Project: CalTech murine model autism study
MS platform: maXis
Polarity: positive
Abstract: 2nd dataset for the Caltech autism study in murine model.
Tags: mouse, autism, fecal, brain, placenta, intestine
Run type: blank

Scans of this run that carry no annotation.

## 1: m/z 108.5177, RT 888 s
strong (>30%): 98.014 96.010
medium (5-30%): 87.004 95.011 86.007 97.010 106.014
weak (<5%): 105.030 97.975 93.021 104.000 104.017 88.950 99.950 85.928 90.950 77.021 85.945 95.031

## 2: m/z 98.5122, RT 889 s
strong (>30%): 97.010 96.009 87.004
medium (5-30%): 88.004
weak (<5%): 90.947 95.012 78.999 77.998 88.064 92.947 84.944 86.007 93.992 87.029 86.875

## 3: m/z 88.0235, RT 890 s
strong (>30%): 86.007 74.936 79.000
medium (5-30%): 76.984 83.996

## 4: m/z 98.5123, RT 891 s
strong (>30%): 87.004 96.009
medium (5-30%): 97.010 95.013
weak (<5%): 88.024 90.948 86.005 88.007 77.999

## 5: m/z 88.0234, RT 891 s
strong (>30%): 86.007
medium (5-30%): 86.064 77.999 74.937 81.932

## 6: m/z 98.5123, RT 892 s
strong (>30%): 96.009 87.004
medium (5-30%): 95.010 88.023 97.009
weak (<5%): 90.947 77.999 88.005 86.003 90.009

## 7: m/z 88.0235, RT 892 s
strong (>30%): 86.007
medium (5-30%): 77.002 86.071
weak (<5%): 74.931 76.933

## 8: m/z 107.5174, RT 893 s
strong (>30%): 93.021 95.010 102.028
medium (5-30%): 86.004 84.015 105.030 99.016 100.990 96.006 79.021 86.998 88.951 75.010 97.952
weak (<5%): 105.140

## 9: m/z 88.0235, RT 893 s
strong (>30%): 86.007
medium (5-30%): 77.997 86.031 86.086 77.000
weak (<5%): 76.933

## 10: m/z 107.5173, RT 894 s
strong (>30%): 93.020 95.009
medium (5-30%): 96.011 86.006 99.013 84.015 102.027 92.964 95.031 105.018 88.952 94.989 97.987 97.953 98.013 79.023 105.999

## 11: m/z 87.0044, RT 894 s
strong (>30%): 87.005
medium (5-30%): 84.017
weak (<5%): 77.999 74.935

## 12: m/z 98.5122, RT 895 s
strong (>30%): 96.009 87.004
medium (5-30%): 95.012
weak (<5%): 78.000 90.948 86.006 97.010

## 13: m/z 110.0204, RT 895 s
strong (>30%): 87.004 96.010
medium (5-30%): 99.013 105.014 77.999 98.015 86.007 99.949
weak (<5%): 95.011 108.019 90.948 97.009 110.020 106.016 104.018

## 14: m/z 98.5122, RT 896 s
strong (>30%): 96.010 87.004
weak (<5%): 86.007 95.011 90.947 97.010 77.999 87.090

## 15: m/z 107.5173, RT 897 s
strong (>30%): 93.021 86.006 95.013
medium (5-30%): 87.006 97.954 77.002 105.014 97.012 97.058 104.018 79.015 99.010 105.028 96.011 88.953
weak (<5%): 102.998

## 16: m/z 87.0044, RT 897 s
strong (>30%): 87.005
weak (<5%): 74.940

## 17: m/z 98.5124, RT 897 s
strong (>30%): 87.005 96.010
medium (5-30%): 90.948 77.999
weak (<5%): 86.007 97.010 95.013 88.005

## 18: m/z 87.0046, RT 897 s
strong (>30%): 87.005
medium (5-30%): 84.959
weak (<5%): 82.997 74.937

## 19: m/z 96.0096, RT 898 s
strong (>30%): 87.005 96.010
medium (5-30%): 86.006 90.948 88.952
weak (<5%): 81.938 93.021 82.996 91.957 77.002 78.001 93.069

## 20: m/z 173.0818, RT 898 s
strong (>30%): 173.078 149.941 150.016 122.019
medium (5-30%): 159.966 84.961 131.975 148.022 97.970 171.059 141.962 92.901 167.949 150.978 106.962 102.970 131.085 170.974 143.996 130.987 132.948 85.939

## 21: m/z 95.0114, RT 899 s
strong (>30%): 86.007 87.006 95.013
medium (5-30%): 93.022 92.016 90.950 74.939 88.951
weak (<5%): 78.997

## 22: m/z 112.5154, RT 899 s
strong (>30%): 90.948 99.014 97.010 87.005 96.010 106.015
medium (5-30%): 100.944 88.004 98.008 108.959 107.014 89.004 93.022 88.953 108.016 109.019 99.949 100.012 110.018 88.023
weak (<5%): 91.948 106.963

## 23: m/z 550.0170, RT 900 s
strong (>30%): 526.991 527.495
medium (5-30%): 133.970 470.988 536.998 115.959 527.995 526.000 247.936 526.502
weak (<5%): 496.484 74.937 538.502 250.910 321.931 175.989 185.951 471.988 529.014 245.935 519.025 518.489

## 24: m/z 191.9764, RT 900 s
strong (>30%): 164.984 148.989 116.964
medium (5-30%): 134.974 165.987 167.981 162.989 135.045 102.947 131.972 144.958 121.964 86.951 146.987 174.980 90.936 98.954 145.965 181.038 118.943 90.949
weak (<5%): 149.955

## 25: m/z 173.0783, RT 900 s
strong (>30%): 173.078
medium (5-30%): 150.017 149.941 171.064 90.903 148.018 151.938 84.960 88.950 159.972 130.966 111.985 97.969
weak (<5%): 131.929 127.976 132.010 154.997 130.004 113.963 167.955 143.999 149.986

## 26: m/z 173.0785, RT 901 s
strong (>30%): 173.080
medium (5-30%): 149.940 171.064 90.948 150.011 84.960 151.941 132.960 155.976 90.903 167.956 131.929 159.970 148.977 132.001
weak (<5%): 97.968 169.952 148.019 125.990 133.928 149.025 157.974

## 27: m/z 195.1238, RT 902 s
strong (>30%): 164.985 192.981
medium (5-30%): 148.991 165.990 173.985 116.963 82.935 90.947 146.974 166.990 131.003 134.972 144.956 129.995 170.915 150.969 142.979 174.974 152.968 168.983 169.945 128.957

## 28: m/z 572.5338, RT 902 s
strong (>30%): 526.504 543.505
medium (5-30%): 187.998 539.495 130.999 479.962 547.046 550.224 511.735 318.787 516.730 527.513 186.000 502.461 531.250 224.988 473.738 475.251 540.499 372.984 449.067 492.238

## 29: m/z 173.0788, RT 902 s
strong (>30%): 173.079
medium (5-30%): 171.064 149.940 90.904 150.014 148.019 130.966 130.060 131.972 131.931 155.976 149.982 160.988 113.961 132.958 92.901
weak (<5%): 165.982 167.953 169.948 90.948 159.953 81.066
